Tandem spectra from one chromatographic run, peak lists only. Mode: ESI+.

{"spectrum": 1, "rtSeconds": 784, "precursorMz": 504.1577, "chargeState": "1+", "productMz": [171.1047, 236.0617, 237.0623, 238.0582, 239.0602, 251.0852, 252.0856, 253.0819, 254.0814], "i": [3, 20, 16, 15, 4, 100, 91, 89, 27]}

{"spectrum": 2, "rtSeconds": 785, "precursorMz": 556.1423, "productMz": [160.1124, 236.0381, 237.0696, 238.0697, 239.0654, 250.0772, 251.0853, 289.0645, 307.0751, 317.0594, 322.1467, 323.1521, 326.1174, 337.1719, 338.1783, 351.1735, 352.1772, 355.1451, 369.1602, 373.1001, 374.1092, 375.1167, 376.1250, 388.1141, 390.1283, 402.1333, 403.1356, 404.1406, 418.1585, 419.1667, 433.1194, 438.0710, 461.1410, 462.1473, 476.1642, 477.1725], "i": [10, 7, 89, 35, 5, 14, 11, 7, 8, 5, 12, 9, 6, 5, 21, 23, 15, 5, 6, 9, 22, 19, 8, 15, 13, 5, 69, 28, 17, 100, 8, 18, 11, 6, 6, 22]}

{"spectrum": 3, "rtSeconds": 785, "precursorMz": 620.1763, "productMz": [157.0883, 170.0967, 171.1046, 172.0762, 174.0919, 186.0918, 234.0589, 250.0774, 251.0852, 252.0721, 252.0853, 294.0673, 297.0710, 308.0833, 309.0908, 310.0944, 311.0886, 312.0944, 313.0979, 388.1130, 428.1029, 464.1456, 480.1775, 542.1790, 557.2010], "i": [2, 4, 4, 6, 5, 8, 3, 30, 24, 2, 2, 9, 8, 2, 100, 12, 8, 93, 7, 2, 5, 4, 3, 2, 8]}

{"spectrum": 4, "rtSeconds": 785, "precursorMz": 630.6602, "productMz": [171.0917, 171.1046, 185.1075, 186.0917, 249.0696, 250.0773, 251.0780, 252.0732, 308.0829, 308.1308, 340.1213, 374.0964, 375.0958, 388.1120, 389.1193, 390.1201, 453.0820, 454.0822, 455.0809], "i": [3, 3, 3, 10, 3, 100, 15, 2, 11, 2, 8, 10, 3, 3, 13, 4, 68, 22, 5]}

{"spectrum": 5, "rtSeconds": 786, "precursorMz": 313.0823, "productMz": [157.0889, 158.0926, 170.0967, 171.1039, 172.0760, 172.1074, 173.0795, 174.0919, 175.0944, 186.0913, 187.0954, 234.0584, 252.0693, 265.0864, 297.0711, 298.0740, 299.0658], "i": [51, 9, 28, 16, 48, 5, 10, 13, 2, 6, 4, 5, 3, 4, 100, 22, 5]}

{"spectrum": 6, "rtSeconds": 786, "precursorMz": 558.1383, "productMz": [160.1126, 170.0969, 171.1043, 186.0917, 236.0380, 236.0619, 237.0695, 238.0698, 250.0774, 251.0851, 291.0650, 294.0677, 294.1272, 308.0827, 309.0908, 323.1549, 324.1481, 338.1791, 353.1740, 373.1016, 374.1082, 375.1147, 376.1198, 388.1165, 390.1291, 403.1364, 404.1392, 405.1409, 418.1590, 419.1663, 420.1682, 421.1670, 433.1150, 438.0705, 477.1721, 478.1735], "i": [6, 4, 12, 12, 4, 8, 50, 7, 27, 100, 5, 5, 4, 17, 63, 4, 6, 7, 15, 4, 14, 16, 10, 4, 8, 17, 19, 8, 8, 48, 28, 5, 5, 10, 11, 5]}

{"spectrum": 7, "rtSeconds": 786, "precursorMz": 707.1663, "productMz": [236.0618, 237.0613, 238.0579, 250.0770, 251.0852, 252.0860, 253.0820, 254.0808, 388.1123, 389.1133, 390.1123, 391.1111, 392.1124, 453.0833, 454.0824, 455.0814, 456.0811, 457.0827], "i": [12, 7, 4, 7, 100, 66, 37, 8, 4, 11, 16, 12, 6, 3, 4, 6, 6, 3]}

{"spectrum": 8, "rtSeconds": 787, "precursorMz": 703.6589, "productMz": [236.0618, 250.0773, 251.0853, 252.0861, 308.1307, 340.1213, 341.1226, 374.0965, 375.0962, 388.1121, 389.1127, 390.1125, 391.1100, 453.0819, 454.0823, 455.0802], "i": [7, 18, 88, 6, 5, 5, 2, 9, 5, 61, 100, 26, 3, 46, 20, 4]}

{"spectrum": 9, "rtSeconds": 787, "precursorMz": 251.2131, "productMz": [170.0967, 171.1045, 236.0618, 237.0619], "i": [5, 7, 100, 15]}

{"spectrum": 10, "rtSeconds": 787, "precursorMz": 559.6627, "productMz": [146.0971, 160.1125, 170.0969, 171.1047, 172.0758, 186.0919, 236.0612, 237.0700, 238.0693, 250.0773, 251.0853, 252.0864, 294.0669, 294.1280, 308.0839, 309.0908, 310.0940, 311.0872, 338.1785, 353.1738, 354.1781, 373.1006, 374.1083, 375.1159, 376.1239, 388.1151, 390.1283, 403.1350, 404.1404, 418.1583, 419.1668, 420.1672, 421.1666, 438.0704, 479.1703, 480.1738], "i": [2, 4, 3, 6, 2, 5, 9, 7, 7, 9, 100, 18, 6, 2, 4, 60, 8, 4, 4, 3, 2, 2, 5, 8, 4, 3, 4, 12, 11, 5, 33, 6, 4, 6, 3, 6]}

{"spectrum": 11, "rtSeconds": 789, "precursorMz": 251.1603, "productMz": [170.0967, 171.1045, 236.0617, 237.0620], "i": [5, 7, 100, 15]}

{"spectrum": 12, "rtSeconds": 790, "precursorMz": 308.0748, "productMz": [146.0968, 157.0889, 170.0967, 171.1045, 172.0759, 174.0916, 186.0917, 187.0949, 202.0865, 234.0586, 252.0695, 263.0852, 294.0673], "i": [2, 43, 32, 41, 45, 14, 37, 3, 3, 7, 2, 5, 100]}

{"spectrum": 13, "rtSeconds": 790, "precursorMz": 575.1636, "productMz": [162.0917, 170.0972, 174.0918, 186.0917, 190.0865, 191.0902, 202.0858, 204.0479, 206.0645, 222.0587, 234.0584, 236.0387, 250.0539, 250.0779, 251.0571, 251.0850, 252.0870, 265.0644, 267.0801, 268.0628, 308.0841, 309.0902, 325.0850, 374.1081, 375.1152, 391.1117, 392.1176, 419.1670, 420.1702, 427.0806, 438.0710, 477.1718, 529.1189, 530.1095, 575.1641], "i": [6, 2, 7, 25, 55, 3, 8, 9, 2, 8, 5, 3, 100, 27, 6, 25, 4, 2, 9, 8, 4, 4, 7, 3, 4, 3, 3, 13, 4, 2, 2, 6, 5, 9, 39]}

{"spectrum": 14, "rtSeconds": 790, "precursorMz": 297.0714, "productMz": [156.0813, 157.0890, 158.0924, 172.0760, 173.0794, 236.0622, 251.0854, 252.0850, 297.0738], "i": [2, 83, 7, 100, 11, 5, 36, 9, 9]}

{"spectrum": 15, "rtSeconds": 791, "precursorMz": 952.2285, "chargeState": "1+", "productMz": [250.0784, 251.0855, 265.0884, 373.1005, 374.1082, 375.1158, 376.1215, 388.1121, 389.1125, 390.1180, 403.1350, 404.1427, 418.1583, 419.1668, 420.1687, 438.0703, 453.0786, 469.1021, 512.1440, 513.1523, 542.1767, 557.2015, 558.1987, 621.1635], "i": [2, 6, 8, 2, 6, 5, 2, 100, 39, 11, 3, 4, 3, 18, 4, 3, 2, 3, 3, 4, 3, 12, 3, 6]}

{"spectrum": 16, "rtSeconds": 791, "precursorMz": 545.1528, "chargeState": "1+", "productMz": [169.0887, 172.0761, 190.0862, 198.1151, 202.0694, 233.0503, 236.0380, 237.0697, 238.0698, 250.0629, 251.0844, 253.0646, 265.0884, 265.1169, 266.0883, 309.1375, 323.1531, 337.1712, 338.1772, 341.1287, 346.0767, 357.0816, 374.1071, 375.1087, 383.1643, 390.1272, 391.1262, 401.1331, 402.1397, 404.1419, 410.0385, 419.1689, 433.1477, 437.0623, 438.0680, 454.0874], "i": [7, 8, 7, 7, 28, 7, 69, 17, 3, 7, 7, 25, 100, 3, 18, 7, 12, 12, 16, 8, 12, 9, 10, 13, 5, 26, 7, 3, 15, 7, 8, 15, 18, 10, 8, 9]}

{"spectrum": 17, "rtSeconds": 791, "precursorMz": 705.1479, "productMz": [236.0618, 250.0771, 251.0852, 252.0861, 253.0817, 308.1310, 340.1222, 374.0962, 375.0961, 388.1119, 389.1130, 390.1119, 391.1106, 453.0817, 454.0827, 455.0811, 456.0785], "i": [11, 8, 100, 21, 2, 2, 2, 4, 4, 25, 36, 37, 10, 13, 14, 9, 2]}

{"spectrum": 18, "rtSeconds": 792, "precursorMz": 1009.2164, "productMz": [250.0773, 340.1210, 388.1121, 389.1123, 390.1116, 403.1353, 419.1666, 446.1177, 447.1192, 453.0795, 557.2040, 621.1643], "i": [3, 2, 100, 48, 8, 4, 9, 23, 7, 3, 3, 3]}

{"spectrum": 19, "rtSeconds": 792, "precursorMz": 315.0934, "productMz": [157.0890, 158.0921, 159.0954, 170.0969, 171.1032, 172.0760, 172.1072, 173.0797, 174.0937, 175.0945, 186.0918, 187.0948, 202.0863, 236.0552, 267.0820, 299.0679, 300.0701, 315.0942], "i": [49, 13, 5, 26, 17, 55, 8, 13, 11, 5, 2, 5, 4, 4, 5, 100, 28, 63]}

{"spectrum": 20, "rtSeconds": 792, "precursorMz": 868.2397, "productMz": [160.1127, 186.0917, 202.0690, 236.0380, 250.0775, 251.0792, 253.0643, 308.0834, 309.0906, 311.0856, 312.0947, 323.0951, 337.1701, 338.1779, 357.0821, 369.1604, 374.1086, 375.1162, 376.1233, 388.1125, 389.1142, 390.1277, 401.1322, 402.1399, 403.1367, 404.1417, 418.1589, 419.1668, 420.1686, 433.1500, 438.0707, 453.0815, 465.0943, 477.1729, 480.1762, 482.1208], "i": [8, 20, 25, 57, 61, 14, 17, 21, 30, 10, 24, 10, 9, 23, 14, 10, 19, 22, 9, 23, 10, 11, 9, 19, 17, 19, 13, 100, 27, 9, 17, 7, 16, 11, 8, 11]}

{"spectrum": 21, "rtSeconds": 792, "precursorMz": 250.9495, "productMz": [170.0967, 171.1044, 236.0618, 237.0618], "i": [5, 7, 100, 12]}

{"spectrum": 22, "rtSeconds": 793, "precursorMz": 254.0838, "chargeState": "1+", "productMz": [157.0761, 170.0968, 171.1045, 237.0620, 238.0586, 239.0584, 254.0821], "i": [2, 4, 6, 4, 100, 28, 34]}

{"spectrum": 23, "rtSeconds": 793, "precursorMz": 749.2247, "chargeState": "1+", "productMz": [169.0890, 170.0965, 174.0917, 183.0914, 184.0997, 186.1157, 234.0591, 236.0621, 248.0619, 249.0688, 250.0777, 251.0854, 265.0883, 266.0877, 309.1388, 310.1449, 324.1622, 338.1751, 339.1756, 354.1970, 373.1008, 374.1081, 375.1163, 388.1119, 403.1359, 404.1375, 418.1588, 419.1646, 447.1096, 464.1117, 482.1207], "i": [2, 5, 3, 3, 9, 3, 3, 3, 20, 3, 22, 21, 100, 15, 12, 3, 2, 4, 2, 4, 5, 5, 3, 3, 11, 4, 12, 6, 3, 2, 2]}

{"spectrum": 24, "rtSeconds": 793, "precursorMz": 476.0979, "productMz": [88.0222, 89.0258, 119.9941, 171.0915, 179.9609, 185.1073, 186.1161, 236.0618, 249.0693, 250.0774, 251.0852, 252.0862, 253.0819, 308.1313, 340.1210, 374.0965, 375.0960, 388.1117, 389.1190, 390.1196, 453.0821, 454.0817, 461.1404, 462.1471], "i": [50, 2, 19, 5, 8, 5, 2, 4, 5, 100, 55, 21, 6, 5, 8, 13, 3, 8, 14, 4, 49, 11, 5, 2]}

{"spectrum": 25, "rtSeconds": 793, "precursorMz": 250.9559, "productMz": [170.0968, 171.0915, 171.1044, 236.0618, 237.0621], "i": [4, 3, 7, 100, 12]}

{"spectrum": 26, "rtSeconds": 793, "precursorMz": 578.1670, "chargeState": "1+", "productMz": [72.0452, 162.0918, 170.0966, 171.0690, 171.1044, 174.0921, 186.0918, 187.0964, 190.0867, 191.0900, 202.0862, 204.0481, 206.0634, 222.0587, 234.0591, 236.0379, 236.0619, 249.0699, 250.0535, 250.0778, 251.0566, 251.0851, 252.0499, 252.0880, 267.0811, 268.0625, 308.0834, 309.0908, 311.0878, 312.0940, 328.0896, 375.1146, 419.1696, 487.0652, 532.1251, 578.1683], "i": [23, 10, 5, 3, 4, 11, 51, 6, 82, 7, 14, 18, 5, 13, 6, 5, 10, 4, 100, 64, 5, 81, 3, 10, 7, 10, 3, 6, 4, 5, 5, 2, 6, 4, 4, 10]}

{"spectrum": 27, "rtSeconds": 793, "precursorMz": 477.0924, "productMz": [88.0222, 90.0180, 119.9941, 121.9899, 171.0918, 179.9609, 181.9566, 185.1074, 249.0696, 250.0774, 251.0836, 252.0866, 253.0815, 308.1313, 340.1210, 341.1232, 374.0965, 375.0964, 388.1122, 389.1189, 390.1196, 433.1224, 453.0820, 454.0821, 455.0808, 461.1405, 462.1474], "i": [24, 4, 7, 3, 6, 3, 2, 4, 4, 100, 32, 12, 6, 3, 9, 3, 13, 5, 2, 13, 5, 2, 43, 18, 6, 3, 3]}

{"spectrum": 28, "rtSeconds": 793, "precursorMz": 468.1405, "productMz": [169.0889, 171.0919, 174.0137, 175.0211, 185.1077, 186.1156, 200.0533, 203.0404, 204.0480, 215.0636, 216.0726, 217.0800, 218.0639, 219.0708, 233.0746, 234.0825, 235.0847, 236.0606, 249.0694, 250.0775, 251.0853, 252.0866, 253.0825, 297.0370, 371.1471, 440.0744], "i": [6, 9, 33, 7, 4, 25, 2, 5, 2, 3, 3, 6, 100, 28, 14, 36, 3, 4, 4, 38, 52, 9, 3, 3, 3, 4]}

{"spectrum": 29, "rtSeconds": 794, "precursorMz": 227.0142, "productMz": [88.0222, 89.0207, 89.0257, 90.0180, 119.9941, 120.9986, 121.9898, 123.0808, 153.9618, 169.0863, 181.9567], "i": [100, 2, 14, 39, 31, 6, 42, 3, 7, 3, 6]}

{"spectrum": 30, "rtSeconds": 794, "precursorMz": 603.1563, "productMz": [171.0918, 185.1075, 202.0687, 236.0383, 249.0696, 250.0774, 251.0785, 252.0736, 308.1313, 323.0949, 340.1207, 341.1226, 374.0979, 375.0953, 389.1198, 390.1214, 391.1204, 404.1411, 419.1666, 420.1688, 438.0703, 453.0821, 454.0822, 455.0810, 456.0795], "i": [4, 4, 2, 5, 4, 100, 37, 11, 2, 3, 7, 4, 8, 6, 8, 8, 3, 2, 9, 3, 2, 38, 36, 20, 5]}

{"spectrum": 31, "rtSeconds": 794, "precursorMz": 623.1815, "productMz": [170.0966, 171.1047, 172.0759, 174.0917, 186.0918, 234.0587, 249.0695, 250.0774, 251.0850, 252.0849, 265.0883, 297.0710, 309.0910, 310.0945, 311.0883, 312.0944, 313.0975, 314.0909, 338.1786, 403.1353, 404.1391, 418.1604, 419.1674, 453.0809, 481.1785, 559.2029], "i": [3, 2, 4, 3, 6, 2, 3, 60, 26, 5, 4, 8, 7, 3, 7, 100, 12, 3, 2, 15, 2, 3, 3, 3, 2, 2]}

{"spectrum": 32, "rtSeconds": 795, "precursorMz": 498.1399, "productMz": [146.0966, 160.1122, 171.1044, 172.1122, 236.0378, 259.0538, 265.0882, 294.1279, 298.1229, 323.1545, 326.1174, 338.1782, 346.0775, 355.1448, 359.0853, 369.1605, 370.1680, 373.1008, 374.1089, 375.1166, 376.1245, 388.1155, 390.1279, 402.1324, 403.1354, 404.1425, 418.1587, 419.1663, 438.0705, 454.0892], "i": [4, 9, 3, 3, 3, 2, 9, 3, 3, 2, 4, 6, 4, 3, 4, 2, 3, 6, 20, 20, 7, 4, 15, 2, 16, 16, 12, 100, 10, 2]}

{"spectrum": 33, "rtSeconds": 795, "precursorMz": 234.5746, "productMz": [144.0810, 145.0888, 155.0732, 157.0762, 171.0918, 172.0995, 186.1153, 204.0479, 219.0715], "i": [3, 15, 4, 100, 52, 51, 9, 5, 12]}

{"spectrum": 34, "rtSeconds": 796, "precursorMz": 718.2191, "productMz": [171.1047, 174.0138, 186.0918, 186.1159, 214.0691, 218.0638, 219.0691, 233.0745, 234.0824, 236.0616, 249.0698, 250.0774, 251.0852, 252.0856, 308.0831, 311.0865, 388.1119, 389.1153, 403.1352, 428.1024, 453.0819, 454.0821, 468.0706], "i": [2, 3, 4, 2, 2, 24, 2, 2, 5, 10, 2, 33, 100, 11, 3, 2, 5, 4, 3, 2, 9, 4, 7]}

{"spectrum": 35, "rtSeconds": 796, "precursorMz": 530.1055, "productMz": [86.0607, 171.0917, 171.1046, 185.1076, 186.0916, 187.0951, 249.0694, 250.0773, 251.0787, 252.0734, 308.0829, 309.0868, 311.0868, 343.1206, 390.1029, 403.1357, 404.1373, 406.0747, 419.1666, 448.1095, 449.1158, 530.1059], "i": [2, 3, 6, 3, 24, 3, 2, 100, 22, 4, 19, 5, 9, 3, 4, 8, 4, 4, 2, 11, 3, 11]}

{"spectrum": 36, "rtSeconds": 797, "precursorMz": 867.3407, "productMz": [169.0888, 186.0915, 202.0693, 218.0631, 236.0379, 249.0696, 250.0774, 251.0795, 252.0727, 253.0632, 308.0830, 309.0904, 311.0893, 312.0949, 338.1771, 357.0828, 370.1685, 374.1079, 375.1166, 388.1120, 389.1136, 390.1172, 402.1401, 403.1353, 404.1397, 418.1595, 419.1666, 420.1688, 421.1664, 438.0708, 453.0808, 454.0829, 455.0811, 465.0954, 477.1725, 482.1205], "i": [7, 15, 11, 5, 22, 10, 100, 21, 6, 8, 13, 25, 8, 14, 13, 5, 5, 14, 13, 60, 30, 12, 10, 24, 18, 12, 83, 17, 8, 10, 24, 13, 5, 7, 9, 6]}

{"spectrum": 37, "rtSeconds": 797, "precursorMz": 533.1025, "productMz": [86.0627, 88.0180, 88.0241, 119.9962, 171.1065, 172.0764, 174.0918, 179.9609, 186.0915, 250.0774, 251.0849, 252.0802, 267.0808, 294.0674, 309.0907, 310.0934, 311.0870, 312.0930, 342.1132, 343.1205, 350.0475, 376.0861, 390.1046, 391.1077, 406.0748, 415.0417, 423.1034, 437.1015, 451.1134, 452.1180, 460.1055, 484.1111, 487.0652, 488.0972, 489.0987, 533.1014], "i": [11, 18, 70, 27, 5, 4, 5, 18, 21, 78, 56, 9, 4, 9, 100, 9, 17, 6, 4, 10, 4, 4, 13, 8, 15, 6, 5, 4, 44, 11, 5, 6, 5, 23, 7, 41]}

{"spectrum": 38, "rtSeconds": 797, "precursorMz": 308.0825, "productMz": [157.0889, 170.0967, 171.1045, 172.0760, 172.1073, 174.0916, 186.0917, 187.0950, 202.0868, 234.0584, 252.0693, 263.0851, 294.0674, 308.0831], "i": [34, 34, 72, 39, 6, 13, 70, 7, 2, 7, 3, 6, 100, 15]}

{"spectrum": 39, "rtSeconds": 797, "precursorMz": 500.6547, "productMz": [146.0967, 160.1127, 171.1044, 172.1120, 236.0612, 250.0774, 251.0853, 252.0862, 265.0882, 266.0872, 294.1273, 347.0806, 360.0855, 374.1063, 375.1121, 376.1194, 377.1227, 390.1261, 391.1294, 403.1339, 404.1389, 405.1441, 406.1432, 418.1587, 419.1660, 420.1682, 421.1675, 438.0687, 439.0721, 440.0699], "i": [2, 6, 2, 3, 8, 16, 100, 6, 3, 4, 3, 2, 2, 7, 15, 14, 6, 5, 10, 3, 6, 9, 2, 4, 31, 63, 14, 3, 6, 3]}

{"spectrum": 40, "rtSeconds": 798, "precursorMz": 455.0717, "productMz": [308.1308, 309.1376, 310.1413, 313.1328, 340.1205, 341.1276, 342.1293, 346.0777, 347.0766, 355.0904, 356.0922, 359.0844, 373.1010, 374.1016, 375.0992, 376.0993, 377.0955, 387.0804, 388.1137, 389.1137, 390.1122, 391.1110, 392.1104, 405.0915, 406.0923, 436.0791, 439.0661, 440.0669], "i": [8, 14, 5, 2, 6, 14, 7, 7, 6, 12, 5, 3, 22, 14, 13, 5, 4, 6, 30, 37, 100, 43, 5, 20, 11, 3, 8, 6]}

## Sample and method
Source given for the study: environmental samples
Sample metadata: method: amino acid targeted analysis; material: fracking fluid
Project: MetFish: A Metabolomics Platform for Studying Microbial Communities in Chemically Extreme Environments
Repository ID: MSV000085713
